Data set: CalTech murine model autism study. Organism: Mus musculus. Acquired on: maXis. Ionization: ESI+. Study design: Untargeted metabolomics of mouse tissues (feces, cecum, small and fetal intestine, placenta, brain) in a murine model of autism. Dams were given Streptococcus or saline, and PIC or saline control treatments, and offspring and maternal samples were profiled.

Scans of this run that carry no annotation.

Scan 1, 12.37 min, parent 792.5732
[184.072 100]
[185.075 5]
[651.535 23]
[652.539 10]
[792.583 29]

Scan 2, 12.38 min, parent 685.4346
[184.071 61]
[283.238 4]
[349.192 5]
[355.062 7]
[496.267 5]
[552.331 4]
[553.336 6]
[664.459 8]
[665.465 7]
[685.435 100]

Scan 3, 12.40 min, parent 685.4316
[104.103 5]
[184.073 38]
[223.070 6]
[281.060 5]
[298.097 4]
[300.077 4]
[355.057 4]
[429.087 4]
[665.461 4]
[685.438 100]

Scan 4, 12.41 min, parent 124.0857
[122.961 1]
[123.014 2]
[123.054 10]
[123.089 6]
[123.963 4]
[124.037 33]
[124.086 100]

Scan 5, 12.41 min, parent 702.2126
[184.074 96]
[223.062 50]
[299.060 32]
[337.275 22]
[355.068 61]
[359.026 23]
[371.103 100]
[429.091 29]
[445.121 50]
[700.526 21]

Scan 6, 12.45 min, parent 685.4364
[184.072 16]
[440.201 3]
[447.277 3]
[496.278 4]
[506.497 3]
[552.326 3]
[608.396 3]
[665.471 9]
[683.451 4]
[685.438 100]

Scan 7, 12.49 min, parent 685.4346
[184.072 25]
[250.252 15]
[268.249 4]
[384.141 3]
[495.279 5]
[506.488 7]
[608.397 3]
[665.463 7]
[668.542 8]
[685.436 100]

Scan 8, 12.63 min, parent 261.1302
[117.043 13]
[161.095 8]
[179.944 14]
[202.160 9]
[218.110 10]
[261.129 100]

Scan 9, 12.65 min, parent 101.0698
[79.991 3]
[101.069 100]

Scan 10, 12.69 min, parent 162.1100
[102.083 5]
[103.041 6]
[116.066 8]
[119.087 7]
[122.068 7]
[126.964 9]
[136.073 4]
[162.113 100]

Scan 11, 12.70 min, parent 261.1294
[121.065 73]
[163.061 51]
[166.087 44]
[178.126 41]
[184.891 100]
[206.112 51]
[220.765 37]
[220.876 29]

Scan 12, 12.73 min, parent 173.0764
[130.062 28]
[130.104 9]
[133.929 13]
[173.075 100]

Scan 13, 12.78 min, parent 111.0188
[79.002 32]
[83.995 20]
[88.005 100]
[91.006 52]
[92.902 18]
[97.009 78]
[100.012 43]
[101.007 21]
[106.005 22]
[109.019 21]

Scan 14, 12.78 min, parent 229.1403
[153.143 16]
[158.089 10]
[163.962 31]
[179.174 14]
[186.884 19]
[189.111 17]
[229.140 100]

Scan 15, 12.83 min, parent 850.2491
[184.072 24]
[223.062 23]
[285.008 33]
[299.060 35]
[355.069 100]
[356.070 28]
[371.098 49]
[372.097 31]
[429.084 26]
[445.114 29]

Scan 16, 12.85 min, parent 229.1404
[118.978 8]
[119.975 12]
[128.964 8]
[145.952 12]
[149.069 24]
[172.065 7]
[184.889 8]
[190.095 16]
[204.983 8]
[229.141 100]

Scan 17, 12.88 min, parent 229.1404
[119.976 13]
[129.963 7]
[142.986 9]
[148.087 5]
[149.107 16]
[184.887 7]
[187.982 16]
[190.097 24]
[214.245 13]
[229.140 100]

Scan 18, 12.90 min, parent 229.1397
[115.966 5]
[119.965 6]
[128.958 8]
[145.955 15]
[163.963 14]
[186.989 4]
[189.114 12]
[229.141 100]

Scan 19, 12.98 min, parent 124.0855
[83.058 1]
[124.085 100]

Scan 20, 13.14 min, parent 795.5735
[184.072 100]
[651.525 12]
[653.551 74]
[654.555 34]
[725.558 11]
[755.500 12]
[791.541 19]
[792.547 26]
[793.582 17]
[795.572 28]

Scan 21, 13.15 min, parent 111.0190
[78.998 39]
[79.993 7]
[83.996 8]
[88.003 100]
[89.001 16]
[91.010 7]
[97.008 83]
[98.001 21]
[100.010 28]
[109.020 14]

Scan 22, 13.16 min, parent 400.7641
[125.002 17]
[168.035 19]
[184.071 100]
[264.268 17]
[371.251 20]
[372.245 23]
[380.249 45]
[389.254 99]
[389.760 49]
[390.253 47]

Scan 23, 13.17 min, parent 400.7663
[184.072 100]
[264.270 11]
[371.241 32]
[372.244 14]
[378.754 20]
[380.254 25]
[381.257 35]
[389.256 59]
[390.252 14]
[390.752 12]

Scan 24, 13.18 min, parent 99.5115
[82.066 60]
[83.997 71]
[88.005 65]
[93.001 65]
[97.009 100]
[98.005 75]

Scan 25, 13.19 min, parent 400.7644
[85.027 13]
[184.072 100]
[371.244 22]
[371.752 12]
[372.241 19]
[378.751 17]
[381.245 19]
[389.259 61]
[389.760 27]
[390.262 17]

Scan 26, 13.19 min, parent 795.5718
[184.072 100]
[650.521 20]
[651.531 12]
[653.554 88]
[654.557 41]
[725.546 12]
[791.541 17]
[792.570 28]
[793.551 14]
[795.574 32]

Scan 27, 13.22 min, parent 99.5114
[79.000 35]
[80.000 13]
[83.997 10]
[88.003 100]
[88.999 7]
[97.009 78]
[98.009 37]

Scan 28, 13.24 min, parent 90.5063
[78.999 15]
[87.005 5]
[88.003 100]
[89.000 4]

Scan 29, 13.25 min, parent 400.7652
[184.073 86]
[371.246 33]
[371.749 21]
[378.754 31]
[380.252 46]
[380.757 21]
[381.248 22]
[389.257 100]
[389.756 32]
[390.253 31]

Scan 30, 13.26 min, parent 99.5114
[75.968 7]
[78.998 29]
[79.996 9]
[87.000 5]
[88.003 100]
[89.000 26]
[90.000 5]
[92.951 6]
[97.008 67]
[98.005 42]

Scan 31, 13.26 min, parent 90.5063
[78.999 20]
[79.995 4]
[83.997 12]
[88.003 100]
[89.001 10]

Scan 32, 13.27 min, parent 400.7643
[86.095 15]
[124.999 16]
[184.072 100]
[371.246 24]
[372.243 27]
[380.249 24]
[389.257 76]
[389.759 15]
[390.254 53]
[390.758 17]

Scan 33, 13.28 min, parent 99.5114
[74.937 6]
[79.000 28]
[82.973 8]
[88.003 100]
[89.001 11]
[89.997 6]
[93.019 6]
[93.997 5]
[97.009 59]
[98.005 22]

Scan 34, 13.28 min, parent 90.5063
[78.000 8]
[78.998 33]
[83.998 8]
[87.004 25]
[88.004 100]
[89.004 7]

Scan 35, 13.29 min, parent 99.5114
[77.998 9]
[78.997 23]
[79.995 18]
[83.997 8]
[87.001 12]
[88.004 100]
[89.000 32]
[96.008 9]
[97.009 55]
[98.001 36]

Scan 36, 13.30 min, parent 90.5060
[78.000 7]
[78.998 23]
[87.004 26]
[88.004 100]
[89.000 5]

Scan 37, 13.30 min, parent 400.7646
[184.072 100]
[371.247 41]
[372.238 15]
[378.756 19]
[379.752 17]
[380.250 19]
[388.258 17]
[389.256 100]
[389.754 36]
[390.253 34]

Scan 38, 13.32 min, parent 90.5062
[77.998 28]
[78.999 35]
[83.996 15]
[87.004 96]
[88.003 100]
[89.000 9]

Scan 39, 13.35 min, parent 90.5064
[77.998 24]
[78.999 10]
[79.019 5]
[79.994 4]
[82.995 6]
[83.996 4]
[87.003 100]
[88.003 60]
[88.024 8]

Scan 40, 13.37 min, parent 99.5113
[77.998 38]
[78.997 14]
[79.997 41]
[87.002 100]
[88.002 30]
[88.021 18]
[89.001 30]
[96.007 15]
[97.009 86]
[98.005 44]

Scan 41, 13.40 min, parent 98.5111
[77.999 47]
[79.000 15]
[79.022 10]
[79.995 10]
[84.992 10]
[86.024 10]
[87.003 100]
[88.004 56]
[90.947 11]
[97.003 18]

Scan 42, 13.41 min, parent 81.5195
[77.997 5]
[79.018 100]

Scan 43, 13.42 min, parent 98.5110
[77.997 44]
[78.997 25]
[82.996 9]
[86.008 18]
[87.004 100]
[88.001 33]
[88.022 11]
[89.992 10]
[96.007 57]
[97.009 49]

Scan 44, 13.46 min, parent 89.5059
[77.998 32]
[82.996 5]
[86.006 9]
[87.003 100]

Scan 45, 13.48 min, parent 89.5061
[77.998 26]
[82.996 6]
[86.006 9]
[87.004 100]

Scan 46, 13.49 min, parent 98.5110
[77.998 51]
[82.995 8]
[87.003 100]
[87.942 4]
[88.006 20]
[92.999 4]
[95.003 4]
[96.008 35]

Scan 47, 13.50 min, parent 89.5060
[77.998 31]
[82.995 7]
[86.007 9]
[87.003 100]

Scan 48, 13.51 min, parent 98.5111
[77.998 32]
[78.998 9]
[82.995 10]
[86.008 11]
[87.003 100]
[88.005 6]
[96.008 37]

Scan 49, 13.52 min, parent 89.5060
[77.001 5]
[77.998 22]
[82.995 5]
[86.007 5]
[87.003 100]

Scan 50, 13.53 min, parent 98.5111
[77.998 39]
[78.997 5]
[82.995 13]
[86.008 7]
[87.004 100]
[88.002 9]
[90.968 5]
[96.008 45]
[96.996 4]

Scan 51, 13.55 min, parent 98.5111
[77.000 5]
[77.998 11]
[82.997 9]
[87.003 100]
[88.006 8]
[95.011 4]
[96.009 34]
[97.001 4]

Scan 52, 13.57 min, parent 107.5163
[75.009 10]
[77.001 23]
[77.997 9]
[84.013 9]
[86.006 100]
[87.004 27]
[88.956 10]
[95.010 53]
[96.007 13]
[98.016 10]

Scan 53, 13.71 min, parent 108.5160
[77.000 8]
[77.998 38]
[82.997 9]
[86.006 12]
[87.004 100]
[96.009 17]
[99.947 8]

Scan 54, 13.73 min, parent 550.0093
[115.957 27]
[341.937 6]
[517.980 5]
[525.999 5]
[526.491 6]
[526.993 100]
[527.505 20]
[527.574 5]
[527.995 13]
[538.490 5]

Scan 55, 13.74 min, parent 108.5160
[77.998 42]
[82.997 13]
[86.006 19]
[87.004 100]
[96.008 27]
[99.946 5]

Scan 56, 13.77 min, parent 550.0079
[115.959 35]
[229.920 5]
[300.849 4]
[319.930 5]
[525.993 9]
[526.994 100]
[527.494 29]
[538.508 11]

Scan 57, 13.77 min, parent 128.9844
[87.947 42]
[107.999 86]
[109.001 51]
[115.943 100]
[117.008 97]
[118.009 61]
[118.966 83]
[125.935 49]
[125.964 51]
[128.983 42]

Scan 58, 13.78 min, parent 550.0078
[115.957 24]
[133.967 10]
[247.928 6]
[470.988 6]
[525.992 8]
[526.502 9]
[526.994 100]
[527.489 26]
[527.993 13]
[538.501 14]

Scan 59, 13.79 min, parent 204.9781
[97.968 16]
[121.963 17]
[132.954 15]
[158.972 100]
[163.967 29]
[172.979 23]
[175.972 15]
[176.980 26]
[180.977 14]
[204.982 17]

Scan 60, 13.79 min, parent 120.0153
[88.002 8]
[99.009 24]
[100.005 12]
[108.015 100]
[109.006 16]
[109.942 9]
[111.967 14]
[112.980 12]
[113.962 18]
[114.966 13]

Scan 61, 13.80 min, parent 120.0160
[97.007 8]
[99.010 9]
[108.014 100]
[110.910 5]
[111.966 13]
[111.993 7]
[112.979 11]
[113.963 16]
[117.011 6]
[120.019 5]

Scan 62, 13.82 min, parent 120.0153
[97.952 7]
[99.008 24]
[108.014 100]
[109.015 20]
[111.968 7]
[112.979 19]
[113.965 11]
[113.985 6]
[117.014 10]
[120.014 14]

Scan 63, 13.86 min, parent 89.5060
[77.001 5]
[77.998 27]
[82.996 6]
[86.006 8]
[87.003 100]

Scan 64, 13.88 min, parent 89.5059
[77.998 33]
[82.996 8]
[86.006 14]
[87.003 100]

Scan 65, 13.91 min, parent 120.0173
[89.960 6]
[96.008 6]
[97.018 6]
[99.955 6]
[108.013 100]
[109.006 4]
[111.970 13]
[112.973 4]
[113.963 22]
[117.016 11]

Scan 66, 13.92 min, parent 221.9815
[97.968 20]
[135.969 9]
[139.961 22]
[141.959 100]
[157.974 10]
[158.014 8]
[159.971 50]
[176.949 11]
[180.992 11]
[214.969 9]

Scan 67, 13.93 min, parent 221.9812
[97.969 18]
[113.961 14]
[116.977 19]
[139.963 20]
[141.958 100]
[158.012 18]
[158.994 12]
[159.967 60]
[174.986 13]
[182.976 13]

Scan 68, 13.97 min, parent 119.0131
[76.933 15]
[85.006 9]
[89.963 7]
[96.009 18]
[104.939 7]
[107.016 8]
[108.013 100]
[109.010 17]
[113.964 23]
[116.022 9]

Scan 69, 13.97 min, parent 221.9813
[97.968 49]
[116.973 19]
[119.047 16]
[139.962 44]
[141.956 100]
[159.968 46]
[182.982 37]
[198.976 17]
[200.962 16]
[221.985 16]

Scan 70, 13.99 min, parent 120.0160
[88.952 10]
[89.962 14]
[99.011 16]
[108.014 100]
[109.018 8]
[111.965 21]
[112.979 11]
[113.960 12]
[114.019 8]
[117.009 9]

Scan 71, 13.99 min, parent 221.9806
[97.967 13]
[98.972 11]
[139.963 30]
[141.958 100]
[157.972 14]
[159.968 57]
[175.982 9]
[182.985 30]
[193.005 15]
[198.991 13]

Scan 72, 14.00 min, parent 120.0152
[97.988 10]
[99.005 37]
[99.085 10]
[108.014 100]
[108.961 9]
[110.011 10]
[111.967 11]
[112.980 32]
[113.963 23]
[114.032 14]

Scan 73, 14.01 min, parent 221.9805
[97.967 14]
[113.966 14]
[116.982 21]
[141.958 100]
[155.974 14]
[157.971 16]
[159.969 48]
[180.994 12]
[193.000 18]
[198.949 12]

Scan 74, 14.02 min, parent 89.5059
[77.998 26]
[82.995 5]
[86.006 7]
[87.003 100]

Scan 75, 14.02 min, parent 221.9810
[98.973 15]
[123.082 16]
[139.965 28]
[139.999 27]
[140.962 17]
[141.957 100]
[180.988 15]
[182.958 17]
[193.024 17]
[221.982 18]

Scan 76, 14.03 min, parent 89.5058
[77.998 25]
[82.996 5]
[86.005 9]
[87.003 100]

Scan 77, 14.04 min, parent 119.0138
[77.999 30]
[94.944 17]
[96.001 17]
[97.953 18]
[107.949 23]
[108.015 100]
[109.010 43]
[109.091 28]
[111.980 20]
[113.960 50]

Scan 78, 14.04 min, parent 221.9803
[97.967 44]
[132.961 20]
[137.967 17]
[139.960 23]
[141.956 100]
[158.007 18]
[159.968 70]
[178.975 22]
[182.983 47]
[217.007 20]

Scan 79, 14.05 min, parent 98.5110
[77.998 27]
[87.003 100]
[90.007 8]
[95.012 10]
[96.008 30]
[97.005 6]

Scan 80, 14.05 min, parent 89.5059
[77.998 22]
[82.996 7]
[86.006 8]
[87.003 100]

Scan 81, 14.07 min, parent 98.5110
[77.998 28]
[81.997 5]
[82.997 5]
[86.006 8]
[87.003 100]
[90.946 10]
[96.008 27]

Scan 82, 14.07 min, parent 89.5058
[77.998 31]
[82.994 6]
[86.005 11]
[87.003 100]

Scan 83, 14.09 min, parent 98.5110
[77.001 6]
[77.998 18]
[87.003 100]
[88.004 9]
[90.007 12]
[96.008 22]

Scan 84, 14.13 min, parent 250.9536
[167.915 40]
[180.985 14]
[207.884 14]
[208.947 17]
[209.924 16]
[222.983 16]
[226.047 15]
[227.937 100]
[228.989 19]
[239.909 14]

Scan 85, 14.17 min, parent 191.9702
[131.003 25]
[132.957 100]
[144.956 15]
[148.993 14]
[149.967 30]
[150.974 24]
[155.977 17]
[168.945 35]
[173.961 52]
[191.973 49]

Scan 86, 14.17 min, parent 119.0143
[76.038 31]
[77.932 27]
[88.933 21]
[97.953 16]
[100.012 39]
[100.940 16]
[108.014 51]
[117.152 14]
[119.013 100]

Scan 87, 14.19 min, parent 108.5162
[77.998 40]
[82.994 11]
[86.009 9]
[86.026 11]
[87.004 100]
[89.941 13]
[95.012 11]
[96.007 25]
[96.998 12]
[99.943 17]

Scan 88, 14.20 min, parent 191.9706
[132.957 59]
[142.955 24]
[150.964 33]
[150.990 15]
[163.972 16]
[164.981 31]
[170.971 22]
[173.957 57]
[186.987 18]
[191.970 100]

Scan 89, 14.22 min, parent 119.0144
[90.903 63]
[106.965 60]
[107.002 100]
[112.968 45]

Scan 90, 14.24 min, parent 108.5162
[76.914 7]
[77.998 23]
[79.942 5]
[87.003 100]
[90.902 5]
[95.015 9]
[96.012 37]
[97.938 9]
[99.938 6]

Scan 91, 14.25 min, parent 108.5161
[77.998 35]
[86.005 24]
[87.003 100]
[96.007 36]
[96.027 15]
[97.952 8]
[98.011 11]
[99.011 11]
[99.948 28]
[100.060 6]

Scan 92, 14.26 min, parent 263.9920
[132.956 28]
[149.959 17]
[157.967 40]
[158.970 31]
[167.948 15]
[173.962 20]
[175.976 100]
[193.986 24]
[204.971 21]
[221.981 67]

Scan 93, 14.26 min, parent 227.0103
[84.963 18]
[98.973 43]
[113.962 19]
[140.001 30]
[143.956 27]
[157.989 51]
[162.006 19]
[184.983 36]
[185.985 100]
[186.028 20]

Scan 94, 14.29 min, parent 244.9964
[150.963 23]
[156.978 44]
[158.974 58]
[174.992 28]
[175.975 100]
[176.984 25]
[203.968 31]
[204.980 34]
[221.982 66]
[222.988 42]

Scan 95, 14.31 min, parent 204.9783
[121.965 28]
[145.005 34]
[153.980 19]
[157.965 29]
[158.974 100]
[159.964 23]
[163.019 35]
[175.974 24]
[176.984 97]
[181.985 21]

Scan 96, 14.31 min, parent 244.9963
[149.958 27]
[156.982 24]
[157.964 16]
[158.970 47]
[175.972 30]
[176.984 39]
[203.973 50]
[204.977 48]
[221.058 16]
[221.981 100]

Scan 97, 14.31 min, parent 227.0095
[84.958 31]
[98.975 39]
[113.963 79]
[125.989 27]
[139.999 100]
[157.990 33]
[158.007 38]
[186.006 18]
[204.014 22]
[204.046 14]

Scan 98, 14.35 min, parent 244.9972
[156.979 40]
[157.962 49]
[158.972 43]
[174.978 34]
[175.975 66]
[176.981 61]
[203.967 31]
[204.979 100]
[221.980 85]
[222.990 44]

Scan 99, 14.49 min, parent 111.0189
[78.002 11]
[87.003 100]
[90.012 8]
[96.012 7]
[96.994 9]
[97.027 7]
[99.013 36]
[100.880 6]
[100.943 9]
[101.008 9]

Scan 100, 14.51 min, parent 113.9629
[90.948 15]
[100.938 5]
[111.961 4]
[113.963 100]

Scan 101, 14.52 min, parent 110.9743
[77.999 34]
[87.004 100]
[88.001 14]
[90.947 10]
[96.010 9]
[97.009 37]
[97.996 11]
[99.008 7]
[99.947 18]
[110.974 31]

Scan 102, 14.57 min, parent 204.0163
[121.965 23]
[131.978 13]
[132.955 13]
[142.949 33]
[158.971 100]
[159.965 12]
[162.970 18]
[175.975 69]
[176.981 46]
[182.004 13]

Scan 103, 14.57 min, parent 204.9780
[98.975 16]
[140.966 15]
[146.014 13]
[151.986 14]
[158.973 100]
[161.014 14]
[175.976 19]
[176.986 49]
[193.996 13]
[204.977 43]

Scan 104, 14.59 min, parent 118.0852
[98.969 5]
[118.084 100]

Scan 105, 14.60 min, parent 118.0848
[98.975 12]
[102.947 9]
[109.961 5]
[118.085 100]

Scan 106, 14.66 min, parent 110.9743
[78.996 17]
[86.981 41]
[87.001 73]
[88.002 47]
[90.008 49]
[98.974 81]
[99.013 100]
[101.018 38]
[106.962 37]
[110.974 71]

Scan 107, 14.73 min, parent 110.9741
[77.998 79]
[83.995 36]
[87.002 100]
[88.003 28]
[96.999 28]
[99.011 37]
[99.947 21]
[100.015 25]
[108.993 32]
[109.018 29]

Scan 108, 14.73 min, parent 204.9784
[102.970 15]
[116.986 16]
[127.076 12]
[132.956 78]
[142.952 21]
[158.974 100]
[163.018 34]
[176.980 34]
[187.021 17]
[204.981 23]

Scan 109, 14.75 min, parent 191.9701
[100.969 11]
[131.001 16]
[132.957 19]
[142.955 18]
[150.966 15]
[158.933 14]
[162.968 21]
[165.009 17]
[173.959 41]
[191.972 100]

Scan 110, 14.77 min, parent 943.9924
[286.900 8]
[420.100 13]
[470.899 10]
[637.820 8]
[638.846 10]
[689.768 8]
[700.260 9]
[724.266 10]
[843.970 8]
[943.997 100]

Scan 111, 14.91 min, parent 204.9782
[120.974 16]
[132.959 31]
[142.954 30]
[150.965 23]
[158.973 100]
[163.017 59]
[176.992 29]
[178.984 20]
[181.025 23]
[204.977 38]

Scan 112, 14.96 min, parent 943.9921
[223.981 8]
[428.917 7]
[506.219 7]
[511.720 10]
[553.716 7]
[553.795 8]
[567.221 6]
[666.631 6]
[780.337 8]
[943.990 100]

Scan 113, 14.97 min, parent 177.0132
[84.959 13]
[98.976 100]
[115.959 10]
[116.985 13]
[132.957 40]
[133.063 11]
[133.959 12]
[157.970 17]
[158.100 13]
[159.000 11]

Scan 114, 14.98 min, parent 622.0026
[248.979 100]
[255.004 58]
[330.831 67]
[355.877 67]
[371.729 69]
[384.939 73]
[409.018 58]
[493.807 81]
[501.821 75]
[560.917 90]

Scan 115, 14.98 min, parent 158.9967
[98.975 100]
[99.979 8]
[101.945 8]
[114.028 6]
[116.984 24]
[132.957 12]
[133.956 13]
[134.996 8]
[150.970 11]
[151.969 11]

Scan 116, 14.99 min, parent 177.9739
[98.975 100]
[116.927 10]
[116.965 10]
[116.984 63]
[119.020 10]
[131.002 13]
[136.009 12]
[143.988 11]
[144.959 13]
[148.012 10]

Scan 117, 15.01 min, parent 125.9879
[78.034 11]
[80.045 9]
[84.960 21]
[85.993 8]
[110.006 6]
[110.975 15]
[114.951 7]
[124.039 100]

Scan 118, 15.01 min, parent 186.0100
[98.974 100]
[116.984 37]
[120.016 13]
[128.985 28]
[130.997 15]
[143.001 18]
[143.999 14]
[145.006 25]
[146.995 15]
[163.021 45]

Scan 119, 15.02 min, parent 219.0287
[98.974 100]
[116.986 31]
[132.957 13]
[156.971 8]
[158.006 10]
[158.994 37]
[174.987 13]
[177.009 14]
[191.024 8]
[217.104 37]

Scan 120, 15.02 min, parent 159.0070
[98.016 6]
[98.974 100]
[101.016 6]
[116.984 35]
[128.934 6]
[131.977 5]
[132.957 10]
[133.978 6]
[138.005 5]
[143.957 12]

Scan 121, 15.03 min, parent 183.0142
[97.967 33]
[98.952 9]
[98.974 100]
[99.113 8]
[116.982 21]
[141.955 28]
[159.965 16]
[163.015 25]
[174.976 9]
[181.134 15]
